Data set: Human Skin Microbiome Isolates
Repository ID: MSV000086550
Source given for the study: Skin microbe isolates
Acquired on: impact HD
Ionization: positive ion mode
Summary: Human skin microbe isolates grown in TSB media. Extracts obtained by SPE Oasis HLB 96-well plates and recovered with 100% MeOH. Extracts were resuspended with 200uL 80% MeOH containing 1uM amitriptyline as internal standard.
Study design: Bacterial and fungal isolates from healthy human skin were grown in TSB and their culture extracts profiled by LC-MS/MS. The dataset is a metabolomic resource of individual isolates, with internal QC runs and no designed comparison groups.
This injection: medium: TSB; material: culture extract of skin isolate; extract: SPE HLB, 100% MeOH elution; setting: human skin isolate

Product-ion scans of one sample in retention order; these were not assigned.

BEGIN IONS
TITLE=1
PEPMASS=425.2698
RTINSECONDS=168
70.032 39
86.066 15
116.044 26
155.059 36
169.112 100
183.129 100
197.110 49
211.126 99
212.130 16
215.122 18
217.116 24
244.150 20
310.201 17
337.214 16
END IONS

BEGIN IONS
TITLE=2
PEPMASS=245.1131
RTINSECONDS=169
70.032 15
98.031 6
103.026 8
120.054 48
121.058 4
126.053 4
137.046 4
148.052 4
153.043 13
154.051 100
155.054 6
172.091 19
217.116 7
245.114 7
END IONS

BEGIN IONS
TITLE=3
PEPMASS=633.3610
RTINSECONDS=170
86.066 19
183.129 89
211.127 100
242.135 22
247.093 18
292.117 74
293.102 64
310.129 55
324.218 15
339.193 58
452.282 23
520.274 47
521.277 19
633.361 77
END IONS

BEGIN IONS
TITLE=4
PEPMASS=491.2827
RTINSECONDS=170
70.032 14
116.044 6
120.055 5
129.077 3
136.051 45
137.055 5
183.129 4
226.138 3
227.086 3
229.139 100
230.142 17
235.128 15
236.132 3
245.114 11
END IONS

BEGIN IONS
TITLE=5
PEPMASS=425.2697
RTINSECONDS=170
70.032 80
86.065 37
120.055 94
129.077 100
136.052 42
155.059 46
169.112 73
183.130 90
197.110 33
211.127 64
215.122 74
217.116 60
226.139 63
389.211 37
END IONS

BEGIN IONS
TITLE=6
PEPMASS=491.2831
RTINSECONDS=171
70.032 18
116.044 6
120.054 5
129.077 5
136.051 53
137.054 5
147.053 3
183.129 4
227.086 4
229.139 100
230.142 17
235.128 16
244.115 6
245.114 5
END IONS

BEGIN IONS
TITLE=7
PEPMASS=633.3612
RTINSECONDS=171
70.032 19
86.066 31
183.129 95
189.067 24
211.127 100
242.135 23
247.093 20
292.118 72
293.102 62
310.129 50
339.193 56
452.283 21
520.275 38
633.361 60
END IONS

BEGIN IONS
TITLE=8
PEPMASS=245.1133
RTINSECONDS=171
70.032 16
103.025 8
105.041 3
111.999 4
120.054 55
121.057 3
131.024 6
137.046 5
153.043 12
154.051 100
155.053 6
172.091 16
217.116 7
245.112 6
END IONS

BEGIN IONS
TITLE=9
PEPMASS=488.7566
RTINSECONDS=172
70.032 13
116.044 8
129.077 15
130.024 7
136.051 22
147.053 24
227.086 12
229.138 100
230.142 9
235.128 14
244.114 61
245.116 9
408.218 8
426.229 13
END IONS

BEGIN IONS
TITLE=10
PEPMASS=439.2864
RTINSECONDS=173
70.032 21
86.066 10
98.031 9
126.029 10
129.077 2
169.112 3
183.129 21
184.133 3
195.094 5
211.127 13
229.139 100
230.142 16
326.197 64
327.200 15
END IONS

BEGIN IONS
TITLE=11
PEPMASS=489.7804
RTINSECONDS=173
70.032 31
84.050 29
116.044 100
120.054 23
129.077 56
136.051 30
147.053 24
169.113 40
217.117 21
226.139 40
227.086 48
229.139 21
244.114 54
245.114 56
END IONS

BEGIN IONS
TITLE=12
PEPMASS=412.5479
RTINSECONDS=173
70.032 30
84.050 31
120.054 100
126.066 21
129.077 72
136.051 23
154.064 23
181.113 22
215.121 43
226.139 42
240.119 19
263.125 23
389.179 24
389.210 37
END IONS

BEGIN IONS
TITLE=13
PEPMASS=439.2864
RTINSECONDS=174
70.032 21
86.066 10
98.031 9
126.029 10
129.077 2
169.112 2
183.129 21
184.133 3
195.094 4
211.127 13
229.139 100
230.142 16
326.197 64
327.200 14
END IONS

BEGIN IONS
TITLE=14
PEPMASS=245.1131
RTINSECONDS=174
70.032 14
98.031 17
103.026 9
120.055 77
121.057 5
126.053 3
131.024 3
137.046 3
153.043 13
154.051 100
155.054 6
172.091 16
217.117 6
245.113 8
END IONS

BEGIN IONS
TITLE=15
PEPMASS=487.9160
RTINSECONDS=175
70.032 22
116.044 42
120.055 16
129.077 19
169.112 88
175.099 18
197.110 24
226.139 20
227.087 21
245.114 100
246.116 16
338.125 22
428.256 70
429.259 16
END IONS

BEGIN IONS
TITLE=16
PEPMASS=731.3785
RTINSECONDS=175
116.044 29
129.077 25
226.139 20
227.087 63
244.115 23
245.113 18
326.161 17
341.173 100
389.178 25
488.247 26
489.235 47
673.844 19
674.346 20
731.378 79
END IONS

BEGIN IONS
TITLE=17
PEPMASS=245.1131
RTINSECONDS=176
70.032 15
98.031 20
103.026 10
120.054 79
121.058 6
126.053 4
137.047 3
148.052 3
153.043 15
154.051 100
155.054 6
172.091 17
217.117 7
245.113 8
END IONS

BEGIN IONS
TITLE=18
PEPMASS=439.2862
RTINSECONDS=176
70.032 22
86.065 14
98.031 9
126.029 9
129.077 4
183.129 41
184.133 5
195.094 4
211.126 22
229.139 100
230.142 16
272.122 4
326.197 64
327.200 14
END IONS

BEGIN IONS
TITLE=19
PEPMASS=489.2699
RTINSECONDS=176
70.032 39
84.050 27
116.044 84
120.054 25
129.077 44
136.051 21
169.112 100
197.110 32
217.117 24
226.139 39
227.086 40
245.114 96
338.125 19
428.256 56
END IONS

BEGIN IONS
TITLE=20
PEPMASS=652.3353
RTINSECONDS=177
70.032 13
86.065 7
136.051 22
171.055 7
183.129 28
211.126 37
212.129 6
233.113 15
261.110 11
279.121 100
280.124 19
374.199 13
442.192 12
652.335 16
END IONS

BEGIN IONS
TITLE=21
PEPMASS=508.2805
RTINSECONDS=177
70.032 25
120.054 27
136.051 80
147.089 20
155.059 39
183.129 37
217.116 76
233.112 36
244.151 100
245.113 30
252.120 28
261.109 34
337.214 78
365.210 53
END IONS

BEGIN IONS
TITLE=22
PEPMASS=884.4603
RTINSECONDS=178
201.088 6
229.085 18
288.179 7
342.176 12
369.169 9
466.224 6
516.283 31
517.286 8
521.270 9
597.270 20
682.359 10
710.356 35
711.359 14
884.459 100
END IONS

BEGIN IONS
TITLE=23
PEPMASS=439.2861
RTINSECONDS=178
70.032 20
86.066 8
98.031 4
116.044 5
126.029 3
183.129 60
184.133 9
211.127 35
212.130 5
229.139 100
230.142 16
324.218 3
326.197 22
327.200 5
END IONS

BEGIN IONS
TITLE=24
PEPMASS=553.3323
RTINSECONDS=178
70.031 10
86.065 7
120.054 5
129.077 6
155.096 5
183.092 6
183.130 5
195.094 5
200.121 28
228.118 7
229.139 94
230.142 16
326.197 100
327.201 22
END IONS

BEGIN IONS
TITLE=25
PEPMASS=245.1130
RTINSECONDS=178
70.031 18
84.049 11
86.065 20
91.023 8
98.031 28
103.024 10
105.042 9
120.055 100
121.059 7
130.039 5
153.043 14
154.051 81
172.092 10
245.112 5
END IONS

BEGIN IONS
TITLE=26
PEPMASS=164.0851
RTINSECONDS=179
77.006 6
79.022 17
95.020 3
103.026 29
105.017 2
105.042 100
106.045 6
END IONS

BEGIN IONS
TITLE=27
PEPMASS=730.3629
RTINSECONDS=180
70.032 27
86.065 17
129.077 29
155.059 25
171.055 36
183.129 18
217.116 31
226.103 17
226.139 28
244.115 21
244.151 100
302.159 33
340.123 19
730.361 73
END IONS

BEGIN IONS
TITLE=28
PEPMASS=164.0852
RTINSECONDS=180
77.006 6
79.022 16
95.020 3
103.026 28
105.017 2
105.042 100
106.045 6
END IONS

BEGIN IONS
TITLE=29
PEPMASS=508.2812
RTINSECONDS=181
70.032 18
120.054 13
136.051 49
155.059 19
183.129 18
217.116 27
229.139 100
230.142 20
233.113 13
244.151 31
245.113 13
261.109 12
337.214 27
365.211 18
END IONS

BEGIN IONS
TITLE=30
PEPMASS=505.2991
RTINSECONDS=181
70.032 38
86.065 13
120.054 20
129.077 18
136.051 79
155.059 42
183.130 34
217.116 33
229.139 100
230.142 17
244.151 38
252.120 15
337.214 32
365.210 17
END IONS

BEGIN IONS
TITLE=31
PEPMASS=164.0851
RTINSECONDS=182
77.006 6
79.022 18
95.020 3
103.026 29
104.029 2
105.017 2
105.042 100
106.046 7
END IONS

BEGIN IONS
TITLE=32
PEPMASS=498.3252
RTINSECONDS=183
70.032 6
86.066 6
127.061 49
128.064 4
155.059 100
156.062 10
183.129 8
211.127 4
231.154 5
240.155 21
268.152 29
269.155 5
339.229 9
367.225 5
END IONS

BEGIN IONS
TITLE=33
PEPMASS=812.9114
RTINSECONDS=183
129.077 9
166.065 13
169.112 9
263.126 100
264.129 16
326.161 11
341.172 9
405.173 10
588.302 9
649.304 7
681.842 12
682.344 11
780.909 7
812.911 96
END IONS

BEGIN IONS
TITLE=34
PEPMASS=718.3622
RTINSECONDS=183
70.032 5
120.054 7
147.053 5
171.056 5
203.103 8
217.116 5
231.100 11
244.114 44
245.115 11
341.172 100
342.175 20
351.194 9
379.190 6
488.248 9
END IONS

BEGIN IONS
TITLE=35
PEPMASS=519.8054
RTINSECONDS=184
70.032 11
72.048 13
86.065 27
116.044 47
127.061 9
155.059 21
185.145 100
186.149 14
213.142 32
217.116 10
263.125 11
342.193 11
385.213 11
410.245 16
END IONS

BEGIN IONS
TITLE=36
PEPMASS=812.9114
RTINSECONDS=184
129.077 8
166.065 13
169.113 10
263.125 100
264.128 18
312.180 9
326.159 12
341.173 9
405.174 9
588.304 9
641.386 10
681.845 12
682.344 8
812.911 84
END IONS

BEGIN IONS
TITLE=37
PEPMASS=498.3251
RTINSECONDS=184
70.032 28
84.049 11
86.066 23
110.043 12
120.055 26
127.061 50
129.076 28
136.051 18
155.059 100
169.112 15
183.129 28
229.139 14
240.154 19
268.152 28
END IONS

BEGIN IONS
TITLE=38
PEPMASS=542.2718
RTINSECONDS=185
70.032 26
84.050 12
120.054 15
129.077 19
136.051 17
166.065 11
169.112 34
197.110 17
217.116 12
226.139 17
263.125 100
264.128 17
326.160 12
405.173 10
END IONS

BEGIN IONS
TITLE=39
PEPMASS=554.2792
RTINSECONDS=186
70.032 26
129.077 27
167.061 46
185.072 60
215.122 70
217.116 83
226.139 84
229.139 50
233.080 62
245.113 34
326.197 100
378.195 27
389.211 60
424.233 28
END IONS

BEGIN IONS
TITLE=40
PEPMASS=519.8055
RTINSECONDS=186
70.031 30
86.066 46
116.044 58
120.055 32
127.061 18
129.077 29
136.051 22
155.059 38
169.111 20
183.129 18
185.145 100
213.142 27
263.126 23
410.247 17
END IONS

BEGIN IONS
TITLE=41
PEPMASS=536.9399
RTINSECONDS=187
70.032 20
84.050 15
120.054 13
129.077 24
136.051 13
169.112 26
197.110 13
217.116 12
226.139 22
240.119 11
263.125 100
264.129 18
326.161 11
389.179 17
END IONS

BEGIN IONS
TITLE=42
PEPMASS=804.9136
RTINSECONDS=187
129.077 11
166.065 12
226.139 8
240.119 9
263.125 100
264.129 17
326.161 7
389.178 17
392.175 6
588.302 7
633.311 9
673.845 7
714.384 7
804.913 77
END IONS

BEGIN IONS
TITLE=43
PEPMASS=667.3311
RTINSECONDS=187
70.031 45
116.044 74
129.077 45
169.113 42
183.129 45
211.126 58
217.116 83
226.103 54
226.139 57
227.086 75
233.080 46
245.113 62
263.124 100
302.159 48
END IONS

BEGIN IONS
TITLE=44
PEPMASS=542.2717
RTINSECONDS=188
70.032 38
120.054 21
129.077 24
136.052 27
169.076 39
169.112 44
183.130 21
197.110 18
211.126 28
226.138 22
263.125 100
268.152 21
282.169 25
433.238 21
END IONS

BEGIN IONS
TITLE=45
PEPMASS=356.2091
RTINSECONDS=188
70.032 28
84.013 35
84.049 18
86.066 100
110.043 24
120.054 14
129.040 34
129.076 26
132.077 22
136.053 12
169.054 13
169.114 13
197.109 77
198.112 24
END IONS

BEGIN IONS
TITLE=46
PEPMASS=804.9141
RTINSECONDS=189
70.032 6
129.077 12
166.065 12
226.139 8
240.119 8
263.125 100
264.129 16
326.162 7
389.179 17
588.301 7
633.310 8
673.846 7
714.384 5
804.913 71
END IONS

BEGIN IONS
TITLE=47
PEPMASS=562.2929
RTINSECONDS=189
70.032 13
120.054 19
129.077 9
166.065 12
169.112 7
209.075 7
217.116 10
226.139 16
263.125 100
264.128 19
326.161 11
373.214 9
389.212 7
536.284 18
END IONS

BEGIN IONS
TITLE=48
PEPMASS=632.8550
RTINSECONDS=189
86.066 41
116.044 71
169.113 70
181.077 51
197.110 40
199.089 68
209.074 88
227.087 50
244.114 51
263.125 51
280.153 100
308.149 43
326.161 40
393.242 65
END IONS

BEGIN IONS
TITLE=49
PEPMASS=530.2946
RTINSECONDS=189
70.032 11
120.054 8
127.061 33
128.064 3
155.059 48
156.062 4
183.129 5
217.117 4
229.138 100
230.142 16
274.142 3
284.124 8
302.138 5
376.215 3
END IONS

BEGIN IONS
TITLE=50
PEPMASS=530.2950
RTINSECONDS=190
70.032 11
120.054 9
127.061 36
128.064 3
155.059 52
156.061 6
183.129 6
217.116 5
229.138 100
230.142 16
274.143 3
284.125 8
302.139 5
376.213 3
END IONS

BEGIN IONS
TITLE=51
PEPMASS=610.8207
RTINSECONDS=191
70.032 20
120.054 11
129.077 9
166.065 12
169.113 9
197.110 8
217.116 61
218.120 10
226.139 27
245.114 24
263.125 100
264.128 19
326.161 15
389.211 13
END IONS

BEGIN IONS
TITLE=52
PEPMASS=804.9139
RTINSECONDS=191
70.032 7
129.077 12
166.065 14
226.139 9
240.118 7
244.115 6
263.125 100
264.129 16
326.160 9
389.178 15
588.301 7
592.298 7
633.312 7
804.912 56
END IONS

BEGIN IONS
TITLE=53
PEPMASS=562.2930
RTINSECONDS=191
70.032 19
120.054 24
129.077 14
166.065 11
169.113 13
197.111 10
217.117 14
226.140 18
245.114 10
263.125 100
264.128 19
326.162 12
373.216 9
536.285 14
END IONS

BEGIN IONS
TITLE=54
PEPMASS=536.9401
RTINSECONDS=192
70.032 27
84.050 17
129.077 27
136.051 15
169.113 29
183.129 22
197.110 15
211.127 38
215.121 45
226.139 24
229.138 31
263.125 100
264.129 20
389.179 17
END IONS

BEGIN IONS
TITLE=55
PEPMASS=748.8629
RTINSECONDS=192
70.032 6
166.065 10
167.061 6
185.072 6
196.042 23
213.070 6
217.117 13
226.139 14
259.060 10
263.125 100
264.129 16
277.072 21
633.340 6
714.384 10
END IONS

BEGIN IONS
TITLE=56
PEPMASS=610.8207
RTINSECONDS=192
70.032 22
120.054 13
129.077 12
166.065 13
169.113 12
197.110 10
217.117 65
218.119 12
226.139 30
245.113 28
263.125 100
264.129 20
326.161 18
389.212 14
END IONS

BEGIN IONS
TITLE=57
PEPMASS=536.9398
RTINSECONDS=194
70.032 28
84.049 17
120.054 17
129.077 27
136.051 21
169.112 28
197.110 18
217.116 15
226.138 25
229.138 20
263.125 100
264.128 17
326.161 13
389.178 18
END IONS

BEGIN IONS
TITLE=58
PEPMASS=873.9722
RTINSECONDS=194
263.125 5
266.100 11
289.150 5
341.173 5
351.194 49
352.197 9
379.191 33
380.193 8
450.267 15
478.262 38
479.265 10
591.349 8
644.385 6
873.972 100
END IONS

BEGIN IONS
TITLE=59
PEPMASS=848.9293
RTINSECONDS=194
166.065 5
244.114 23
263.126 33
264.128 6
341.173 100
342.176 19
474.206 10
488.246 6
684.347 16
685.352 6
825.920 14
826.421 11
826.919 6
848.917 8
END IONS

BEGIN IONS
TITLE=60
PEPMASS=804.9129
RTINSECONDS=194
70.032 13
120.055 11
129.077 19
166.065 11
189.068 10
226.140 17
229.139 12
244.114 18
263.125 100
264.128 17
341.171 15
389.179 11
500.246 14
804.911 49
END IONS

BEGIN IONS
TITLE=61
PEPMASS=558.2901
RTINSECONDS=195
70.032 22
136.051 78
155.059 26
183.130 28
217.116 100
218.120 19
236.076 51
244.150 60
245.113 41
252.120 22
263.125 16
337.214 68
365.211 48
426.746 21
END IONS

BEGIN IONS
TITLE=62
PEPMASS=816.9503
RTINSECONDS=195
183.130 18
230.097 21
263.125 24
266.100 27
326.197 15
341.174 13
351.194 95
352.199 20
379.191 61
380.194 15
450.267 28
478.262 58
479.265 19
816.950 100
END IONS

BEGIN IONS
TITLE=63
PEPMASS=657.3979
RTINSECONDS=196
70.032 6
120.054 4
129.077 4
169.113 6
171.128 10
183.129 4
195.094 4
197.109 7
199.126 15
263.125 56
264.129 9
360.183 100
361.186 24
459.255 4
END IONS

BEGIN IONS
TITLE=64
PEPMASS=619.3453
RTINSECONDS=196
120.055 28
189.068 43
233.149 33
261.146 32
318.171 54
319.174 14
393.964 22
403.264 16
413.971 14
455.982 19
475.990 24
477.986 39
540.004 100
558.015 33
END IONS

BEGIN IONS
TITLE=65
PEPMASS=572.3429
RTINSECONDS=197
70.032 29
120.054 20
155.059 25
169.112 51
183.130 17
197.110 37
211.126 16
217.116 42
245.113 30
263.125 33
279.158 21
376.215 41
473.272 100
474.275 39
END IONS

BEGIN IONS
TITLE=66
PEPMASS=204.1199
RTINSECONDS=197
77.006 3
79.022 9
103.025 21
105.042 100
106.045 5
119.022 3
130.039 14
148.053 9
END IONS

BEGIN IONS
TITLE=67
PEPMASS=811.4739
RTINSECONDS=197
155.059 5
169.112 5
197.110 5
226.139 5
254.136 13
263.125 21
325.214 14
353.210 21
360.183 100
361.187 22
424.286 14
452.282 19
453.285 5
811.475 7
END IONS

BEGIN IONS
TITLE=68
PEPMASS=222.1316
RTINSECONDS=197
79.022 4
103.026 11
105.042 100
106.045 6
130.040 13
148.052 25
END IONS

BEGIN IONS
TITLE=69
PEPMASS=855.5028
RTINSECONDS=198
197.110 7
263.125 19
296.185 8
298.165 19
360.183 100
361.186 22
369.242 6
397.238 37
398.241 8
468.314 7
478.299 6
496.310 35
497.313 10
855.502 17
END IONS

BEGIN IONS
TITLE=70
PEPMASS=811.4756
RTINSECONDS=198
155.059 6
169.112 5
197.110 5
226.139 5
254.136 14
263.125 22
325.214 15
353.210 22
360.183 100
361.186 22
424.286 15
452.282 18
453.285 5
811.475 6
END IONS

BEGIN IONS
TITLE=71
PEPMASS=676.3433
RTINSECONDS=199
120.054 20
189.068 53
226.139 16
263.125 100
264.128 18
273.146 19
347.200 19
375.195 44
376.161 15
386.236 15
460.287 61
461.290 20
488.283 50
489.286 18
END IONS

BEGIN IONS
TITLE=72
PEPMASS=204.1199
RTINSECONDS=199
79.022 7
95.018 2
103.025 20
105.042 100
106.044 4
130.040 10
148.051 7
END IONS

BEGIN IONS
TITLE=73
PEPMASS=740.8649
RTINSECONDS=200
70.032 7
166.065 9
185.072 8
217.117 20
226.139 15
233.080 13
245.114 10
261.077 7
263.125 100
264.128 18
610.820 8
611.321 7
714.384 13
715.388 6
END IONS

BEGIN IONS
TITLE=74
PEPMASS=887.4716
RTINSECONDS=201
155.059 6
183.129 8
233.112 6
252.120 7
261.110 9
337.214 35
365.210 48
366.213 10
480.278 55
481.281 14
627.351 11
744.411 6
772.407 14
887.471 100
END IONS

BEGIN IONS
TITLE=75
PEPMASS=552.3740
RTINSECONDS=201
70.032 11
86.066 6
126.029 3
183.129 39
184.133 6
211.127 49
212.130 8
229.139 100
230.142 15
306.207 4
324.218 10
342.229 5
439.287 3
552.374 9
END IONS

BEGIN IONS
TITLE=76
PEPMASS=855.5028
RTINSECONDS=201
197.110 7
263.126 19
296.186 8
298.165 19
360.183 100
361.187 22
369.242 6
397.238 36
398.241 8
468.314 7
478.299 6
496.310 32
497.312 10
855.501 13
END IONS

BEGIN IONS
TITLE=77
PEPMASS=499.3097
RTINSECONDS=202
70.032 39
86.066 84
183.129 47
211.126 22
231.154 77
239.135 48
240.142 22
256.163 22
265.152 66
313.186 17
313.681 79
314.183 34
327.679 100
328.181 48
END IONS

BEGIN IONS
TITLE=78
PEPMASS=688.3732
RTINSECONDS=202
70.032 13
116.044 24
169.112 100
197.110 25
338.126 63
339.129 12
409.202 60
410.206 15
437.198 81
438.201 22
550.285 19
568.333 16
568.833 13
573.314 14
END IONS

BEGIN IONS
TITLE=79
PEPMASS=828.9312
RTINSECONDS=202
226.103 17
244.114 26
323.162 7
341.173 100
342.176 19
395.222 8
434.198 20
436.250 7
526.267 12
531.254 8
644.341 11
645.343 10
673.339 24
674.341 10
END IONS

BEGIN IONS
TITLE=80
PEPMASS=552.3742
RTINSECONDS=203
70.032 12
86.066 7
126.029 3
183.130 41
184.133 6
211.127 50
212.130 7
229.139 100
230.142 15
306.207 4
324.218 10
342.230 5
439.286 3
552.374 8
END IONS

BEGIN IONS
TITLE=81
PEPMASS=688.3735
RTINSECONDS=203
70.032 12
116.044 25
169.113 100
170.116 12
197.110 26
338.126 63
339.128 11
409.202 57
410.206 14
437.198 77
438.200 19
550.285 17
568.333 13
573.312 13
END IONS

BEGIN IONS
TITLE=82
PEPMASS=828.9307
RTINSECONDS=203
226.102 17
244.114 26
341.173 100
342.176 19
395.222 7
406.202 7
434.198 20
436.250 7
526.267 11
531.254 9
644.341 11
645.344 10
673.340 24
674.342 9
END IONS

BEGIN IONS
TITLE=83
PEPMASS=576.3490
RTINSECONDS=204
70.032 21
86.066 42
183.129 34
211.127 28
231.154 52
390.722 46
391.225 22
404.720 100
405.221 55
447.266 30
447.768 19
461.266 33
461.766 20
574.357 20
END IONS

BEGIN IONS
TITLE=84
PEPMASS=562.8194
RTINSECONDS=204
70.032 11
120.054 13
171.128 40
199.126 46
217.116 10
227.086 12
245.099 100
246.102 16
342.172 25
344.173 13
427.265 11
455.261 27
456.264 9
472.287 12
END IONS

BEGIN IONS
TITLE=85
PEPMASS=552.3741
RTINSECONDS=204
70.032 14
86.066 7
183.130 42
184.133 6
211.127 50
212.130 8
229.139 100
230.142 14
244.115 6
306.206 4
324.218 9
341.173 4
342.229 5
552.374 7
END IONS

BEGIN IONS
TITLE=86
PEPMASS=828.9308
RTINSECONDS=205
226.102 16
244.114 25
323.161 7
341.173 100
342.175 20
406.201 7
434.199 20
436.251 7
526.267 11
531.254 9
644.341 11
645.344 10
673.339 24
674.342 10
END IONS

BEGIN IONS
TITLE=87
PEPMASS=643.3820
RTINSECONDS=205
127.061 28
155.059 56
183.129 100
184.132 12
211.127 76
212.130 11
217.117 11
245.171 17
284.127 24
302.138 14
342.229 99
343.233 22
399.195 15
643.381 11
END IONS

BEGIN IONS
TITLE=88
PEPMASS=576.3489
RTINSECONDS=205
70.032 27
86.065 43
155.059 27
183.129 37
211.126 34
229.139 37
231.154 61
263.125 30
360.184 28
390.722 41
391.224 25
404.720 100
405.222 59
447.266 28
END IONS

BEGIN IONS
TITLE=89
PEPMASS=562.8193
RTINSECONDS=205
70.032 22
86.065 15
120.055 27
171.128 39
199.125 46
217.117 15
227.086 15
229.138 12
245.099 100
246.101 16
263.125 23
342.171 30
427.266 13
455.261 28
END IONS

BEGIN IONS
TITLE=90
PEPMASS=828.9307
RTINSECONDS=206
226.102 16
244.114 25
341.173 100
342.175 20
395.222 7
406.202 7
434.198 20
436.250 7
526.267 12
531.254 8
644.341 11
645.343 11
673.339 24
674.342 10
END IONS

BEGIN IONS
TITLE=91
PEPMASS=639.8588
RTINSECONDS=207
127.061 16
155.059 45
183.129 52
211.127 58
245.099 76
254.135 20
284.127 12
325.213 15
342.229 100
343.233 13
353.209 21
399.195 14
452.282 14
583.324 21
END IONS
